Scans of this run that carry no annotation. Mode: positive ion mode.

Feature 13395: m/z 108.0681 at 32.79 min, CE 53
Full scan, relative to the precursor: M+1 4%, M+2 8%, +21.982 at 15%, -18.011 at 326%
m/z:60.939 y:338
m/z:63.000 y:1000
m/z:66.034 y:358
m/z:67.029 y:314
m/z:92.001 y:806
m/z:96.911 y:310

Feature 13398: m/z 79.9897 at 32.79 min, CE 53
m/z:50.587 y:865
m/z:55.048 y:971
m/z:56.256 y:1000

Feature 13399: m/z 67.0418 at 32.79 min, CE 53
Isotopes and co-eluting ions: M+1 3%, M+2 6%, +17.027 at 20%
m/z:66.034 y:827
m/z:67.029 y:1000
m/z:67.037 y:218
m/z:67.389 y:146

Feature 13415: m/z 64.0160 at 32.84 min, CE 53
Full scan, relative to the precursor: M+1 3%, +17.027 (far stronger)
m/z:50.135 y:341
m/z:51.682 y:364
m/z:51.912 y:334
m/z:51.978 y:333
m/z:54.006 y:321
m/z:54.009 y:313
m/z:54.087 y:369
m/z:54.764 y:352
m/z:55.038 y:327
m/z:56.432 y:381
m/z:56.739 y:401
m/z:57.358 y:354
m/z:58.070 y:348
m/z:58.456 y:344
m/z:58.868 y:378
m/z:59.683 y:363
m/z:60.065 y:401
m/z:60.242 y:355
m/z:61.019 y:372
m/z:61.369 y:376
m/z:61.985 y:319
m/z:64.018 y:1000

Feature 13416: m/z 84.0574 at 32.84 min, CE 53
m/z:54.952 y:278
m/z:56.050 y:1000

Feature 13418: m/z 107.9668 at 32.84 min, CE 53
m/z:61.931 y:246
m/z:63.000 y:1000

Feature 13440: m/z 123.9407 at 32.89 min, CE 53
m/z:52.027 y:232
m/z:53.970 y:224
m/z:56.038 y:201
m/z:73.089 y:237
m/z:77.092 y:1000
m/z:79.054 y:254
m/z:92.002 y:499

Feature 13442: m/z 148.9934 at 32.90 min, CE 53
m/z:51.473 y:646
m/z:105.369 y:1000
m/z:109.351 y:971
m/z:122.128 y:877

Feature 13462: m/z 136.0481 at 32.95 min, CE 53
m/z:92.004 y:633
m/z:92.024 y:249
m/z:119.035 y:1000

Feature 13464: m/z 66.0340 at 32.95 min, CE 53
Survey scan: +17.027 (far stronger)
m/z:50.238 y:37
m/z:52.686 y:38
m/z:54.903 y:42
m/z:55.556 y:40
m/z:66.034 y:1000

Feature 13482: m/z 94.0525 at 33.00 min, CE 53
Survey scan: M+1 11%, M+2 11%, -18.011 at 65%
m/z:51.066 y:698
m/z:52.019 y:1000
m/z:67.536 y:723
m/z:70.317 y:727
m/z:87.188 y:803

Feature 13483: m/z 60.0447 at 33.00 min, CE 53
m/z:60.045 y:86
m/z:60.081 y:1000

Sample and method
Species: Mus musculus
MS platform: Thermo Q Exactive Orbitrap
This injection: material: duodenum intestinal content; treatment: vehicle (saline); time: 4 h after injection; treatment group: Vehicle; chromatography: HILIC; Merck SeQuant ZIC-HILIC (150 x 2.1 mm, 5 µm)
Data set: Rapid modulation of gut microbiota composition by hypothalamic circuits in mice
